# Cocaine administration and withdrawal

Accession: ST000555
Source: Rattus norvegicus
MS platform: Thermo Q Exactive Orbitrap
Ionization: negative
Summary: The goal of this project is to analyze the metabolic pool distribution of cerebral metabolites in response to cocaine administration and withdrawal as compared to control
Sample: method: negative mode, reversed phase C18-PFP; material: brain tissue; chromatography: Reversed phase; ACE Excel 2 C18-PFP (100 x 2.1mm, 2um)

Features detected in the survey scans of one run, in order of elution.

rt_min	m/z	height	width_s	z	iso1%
0.58	129.0	2.6e5	2	1	7
0.58	259.0	2.3e5	2	1	12
0.58	356.9	1.8e5	2	1	8
0.58	343.0	8.8e4	2	-	-
0.58	103.1	8.1e4	2	-	-
0.58	101.0	4.8e4	4	-	-
0.59	147.0	1.2e6	3	1	6
0.59	96.9	8.9e5	2	1	0
0.59	171.0	5.6e5	2	1	4
0.59	268.9	4.9e5	2	1	4
0.59	292.9	4.9e5	2	-	-
0.59	366.8	3.0e5	2	-	-
0.59	390.7	1.9e5	2	-	-
0.59	397.9	1.4e5	2	-	-
0.59	464.5	9.5e4	2	-	-
0.59	117.0	8.8e4	2	-	-
0.59	176.9	6.5e4	2	-	-
0.59	488.5	6.4e4	2	-	-
0.59	440.7	5.8e4	2	-	-
0.59	528.7	4.8e4	2	-	-
0.59	386.9	4.4e4	3	-	-
0.59	300.1	2.0e5	2	1	10
0.59	174.0	8.4e4	3	-	-
0.59	454.8	6.9e4	3	-	-
0.59	629.5	6.3e4	2	-	-
0.59	531.8	6.1e4	2	-	-
0.60	238.0	1.4e5	2	-	-
0.60	430.9	9.4e4	3	-	-
0.60	289.1	6.5e4	4	-	-
0.60	188.1	6.3e4	2	-	-
0.60	378.0	4.3e4	3	-	-
0.60	433.7	4.3e4	1	-	-
0.60	335.9	4.2e4	2	-	-
0.60	574.7	4.1e4	2	-	-
0.61	243.9	3.8e5	2	-	-
0.61	140.0	2.5e5	2	1	6
0.61	258.0	2.2e5	2	-	-
0.61	426.9	8.4e4	2	-	-
0.61	561.8	6.6e4	2	-	-
0.61	475.9	6.5e4	2	1	36
